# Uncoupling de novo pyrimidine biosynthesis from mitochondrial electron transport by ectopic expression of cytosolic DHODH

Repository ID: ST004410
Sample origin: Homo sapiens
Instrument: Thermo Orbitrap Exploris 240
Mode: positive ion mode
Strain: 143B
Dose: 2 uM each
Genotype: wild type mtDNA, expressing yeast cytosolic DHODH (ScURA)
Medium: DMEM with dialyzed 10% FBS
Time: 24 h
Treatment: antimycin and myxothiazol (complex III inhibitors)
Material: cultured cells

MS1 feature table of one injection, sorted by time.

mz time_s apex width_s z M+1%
831.813 875 4.0e5 15 - -
532.833 875 2.7e5 18 - -
248.931 875 2.4e5 16 - -
604.322 875 2.2e5 13 - -
315.906 875 2.1e5 18 - -
73.197 875 2.0e5 16 - -
612.870 875 1.9e5 13 - -
626.304 875 1.4e5 7 - -
300.202 875 1.3e5 6 - -
728.323 876 7.0e5 15 - -
173.078 876 4.2e5 25 - -
528.888 876 3.9e5 14 - -
815.749 876 2.9e5 15 - -
602.349 876 2.9e5 15 - -
85.221 876 2.5e5 10 - -
646.313 876 2.5e5 8 - -
171.063 876 2.5e5 14 - -
699.772 876 1.8e5 16 - -
571.349 876 1.7e5 16 - -
209.973 876 1.1e5 8 - -
583.811 877 5.9e5 15 - -
666.323 877 3.9e5 15 - -
261.131 877 3.7e5 21 - -
594.834 877 2.9e5 18 - -
360.897 877 2.7e5 17 - -
274.896 877 2.5e5 11 - -
316.188 877 2.1e5 5 - -
877.750 877 1.8e5 7 - -
234.895 877 1.4e5 7 - -
234.939 877 1.2e5 7 - -
357.261 877 1.1e5 10 - -
67.874 877 1.0e5 5 - -
184.920 878 1.1e6 4 - -
168.942 878 3.9e5 19 - -
168.953 878 1.5e5 18 - -
693.817 880 3.2e5 9 - -
589.825 880 2.6e5 6 - -
642.808 880 2.1e5 5 - -
766.808 880 1.8e5 7 - -
682.826 880 1.8e5 7 - -
240.144 880 1.3e5 54 - -
640.835 880 1.3e5 7 - -
735.808 881 3.5e5 7 - -
746.799 881 3.3e5 5 - -
788.790 881 3.1e5 8 - -
631.817 881 3.0e5 5 - -
861.782 881 2.1e5 5 - -
684.798 881 1.5e5 6 - -
289.126 881 1.4e5 8 - -
726.793 881 1.3e5 10 - -
872.772 881 1.2e5 5 - -
810.774 881 1.1e5 6 - -
261.121 881 9.9e4 18 - -
608.803 882 5.8e5 8 - -
608.778 882 5.2e5 7 - -
777.799 882 4.0e5 6 - -
652.767 882 3.8e5 8 - -
715.799 882 2.7e5 6 - -
819.791 882 2.7e5 9 - -
724.817 882 2.5e5 7 - -
651.825 882 2.4e5 7 - -
704.808 882 2.4e5 7 - -
673.808 882 2.2e5 6 - -
736.750 882 1.9e5 7 - -
662.816 882 1.7e5 6 - -
600.816 882 1.6e5 6 - -
611.807 882 1.6e5 4 - -
798.750 882 1.6e5 6 - -
776.768 882 1.5e5 6 - -
419.860 882 1.2e5 7 - -
757.790 882 1.2e5 5 - -
305.157 882 1.1e5 16 - -
613.780 882 1.0e5 4 - -
630.785 883 5.6e5 7 - -
692.786 883 5.4e5 6 - -
674.749 883 4.2e5 6 - -
714.768 883 3.2e5 8 - -
620.826 883 2.5e5 5 - -
830.781 883 2.1e5 7 - -
714.743 883 1.7e5 9 - -
547.834 883 1.4e5 7 - -
794.805 883 1.4e5 7 - -
820.732 883 1.3e5 6 - -
234.931 883 1.2e5 6 - -
737.780 883 1.2e5 7 - -
785.786 883 1.1e5 4 - -
209.138 883 6.4e4 7 - -
524.821 884 9.6e5 7 - -
480.857 884 8.7e5 8 - -
586.821 884 8.5e5 8 - -
670.804 884 7.6e5 6 1 10
546.803 884 6.9e5 8 - -
128.957 884 5.5e5 12 - -
732.804 884 5.5e5 7 - -
436.841 884 3.7e5 7 - -
816.787 884 3.6e5 6 - -
754.786 884 3.0e5 8 - -
710.822 884 2.6e5 8 - -
336.872 884 2.5e5 7 - -
838.768 884 2.1e5 6 - -
